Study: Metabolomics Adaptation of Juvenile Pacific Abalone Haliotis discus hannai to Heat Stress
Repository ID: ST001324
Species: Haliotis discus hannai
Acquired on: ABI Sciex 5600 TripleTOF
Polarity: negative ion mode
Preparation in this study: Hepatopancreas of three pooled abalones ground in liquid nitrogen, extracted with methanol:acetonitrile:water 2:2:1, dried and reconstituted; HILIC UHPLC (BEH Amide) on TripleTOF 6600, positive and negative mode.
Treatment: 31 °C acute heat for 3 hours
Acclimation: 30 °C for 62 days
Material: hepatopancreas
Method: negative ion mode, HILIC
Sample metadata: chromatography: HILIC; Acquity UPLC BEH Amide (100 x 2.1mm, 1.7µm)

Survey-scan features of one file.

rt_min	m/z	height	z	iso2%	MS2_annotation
5.69	195.061	5.0e4	1	1
5.72	290.034	1.2e5	1	4
5.72	165.014	1.2e5	-	-
5.72	245.043	3.9e4	1	-
5.72	312.017	3.4e4	-	-
5.74	779.361	5.0e4	1	8
5.77	257.163	2.9e4	1	-
5.77	649.291	2.5e4	1	-
5.77	243.030	1.6e4	1	-
5.78	469.110	1.4e6	1	3
5.78	371.237	5.4e4	1	3
5.78	254.047	2.7e4	-	-
5.78	193.081	1.8e4	1	-
5.79	491.094	2.3e4	1	-
5.79	551.116	1.9e4	-	-
5.80	653.195	1.6e4	1	-
5.82	337.094	3.7e4	1	-
5.87	335.091	5.0e4	1	-
5.87	258.148	4.3e4	1	2
5.87	202.028	2.0e4	1	-
5.89	145.068	3.1e4	-	-
5.92	626.311	5.6e4	1	5
5.92	831.465	2.1e4	1	9
5.94	244.131	2.2e4	-	-
5.96	278.138	2.0e4	1	-
6.00	193.081	3.5e4	1	-
6.00	253.104	2.0e4	1	-
6.01	319.047	4.3e4	1	-
6.01	225.072	2.6e4	1	-
6.01	241.105	1.8e4	1	-
6.01	175.033	1.7e4	1	-
6.03	327.109	2.0e4	-	-
6.03	259.106	1.8e4	-	-
6.07	514.350	4.8e4	1	-
6.09	195.060	2.9e4	1	-
6.09	245.090	2.7e4	-	-
6.11	242.092	6.0e4	-	-
6.11	316.133	5.6e4	1	-
6.11	171.015	4.9e4	1	-
6.16	610.277	2.9e4	1	5
6.18	117.025	1.9e5	1	-
6.18	73.033	4.2e4	1	-
6.19	193.045	1.9e4	1	-
6.21	485.105	4.6e4	1	-
6.21	494.223	4.6e4	1	-
6.22	289.050	9.3e4	1	4
6.22	253.062	5.0e4	1	-
6.24	556.192	1.9e5	1	4
6.24	214.059	1.0e5	1	2
6.24	404.123	6.3e4	1	3
6.24	161.052	2.5e4	1	-
6.26	341.125	4.8e4	1	3	C16H21O8-
6.27	572.107	2.1e4	1	-
6.28	147.036	4.7e4	-	-
6.28	129.025	3.1e4	-	-
6.29	174.049	2.0e5	-	-
6.29	179.064	7.0e4	1	1
6.29	239.089	5.7e4	1	2
6.29	488.186	5.3e4	-	-
6.29	130.056	1.9e4	-	-
6.29	547.215	1.7e4	1	-
6.31	128.041	1.9e5	-	-
6.31	102.060	1.0e5	1	-
6.31	263.053	2.0e4	1	-
6.32	146.053	7.4e5	-	-
6.32	315.095	3.9e4	1	-
6.39	241.024	1.1e5	-	-
6.40	132.036	5.6e4	-	-
6.49	448.134	2.0e4	1	6
6.51	273.050	2.4e4	-	-
6.52	514.350	4.7e4	1	4
6.53	407.107	5.0e4	1	5
6.53	353.089	1.9e4	1	-
6.61	321.063	2.1e4	1	-
6.65	766.340	2.3e4	1	8
6.69	1009.389	6.2e4	1	10
6.69	645.226	5.0e4	1	7
6.70	320.078	1.9e4	-	-
6.82	1009.390	3.1e4	1	12
6.85	96.965	1.5e6	-	-
6.85	194.937	1.8e5	-	-
6.85	79.961	9.5e4	-	-
6.85	98.960	5.3e4	-	-
6.85	111.953	3.2e4	-	-
6.85	174.945	3.0e4	-	-
6.90	844.330	1.7e4	-	-
6.91	606.106	6.9e5	1	3
6.91	298.038	6.5e4	1	-
6.91	182.022	1.6e4	-	-
6.95	458.085	3.6e5	1	5
6.95	171.014	2.2e4	-	-
6.97	709.235	1.9e4	1	-
6.98	333.075	1.9e5	1	2
7.05	351.075	4.4e5	1	3
7.06	964.415	3.3e4	1	13
7.07	323.044	5.1e4	1	3
7.08	300.064	1.1e5	1	2
7.10	350.090	3.4e4	-	-
7.10	456.067	2.6e4	1	-
7.13	652.145	2.7e4	1	7
7.14	351.074	5.1e5	1	3
7.14	175.033	5.0e4	1	2
7.14	703.155	3.3e4	1	8
7.19	341.125	1.7e4	-	-
7.25	456.068	3.5e4	1	-
7.41	369.085	2.1e4	1	5
7.48	476.095	2.1e4	1	7
7.75	415.565	1.6e4	2	-
7.88	527.116	2.3e4	1	5
7.92	665.250	6.0e4	1	5
7.92	728.249	1.8e4	1	7
8.05	173.113	4.4e4	1	1
8.05	131.089	2.9e4	1	-
8.13	827.313	2.7e4	1	8
8.14	830.446	1.7e4	1	8
8.37	257.163	3.8e4	-	-
8.57	514.350	6.1e4	-	-
9.55	172.966	2.7e4	-	-
9.58	154.954	2.4e4	-	-
10.22	60.996	2.6e4	-	-
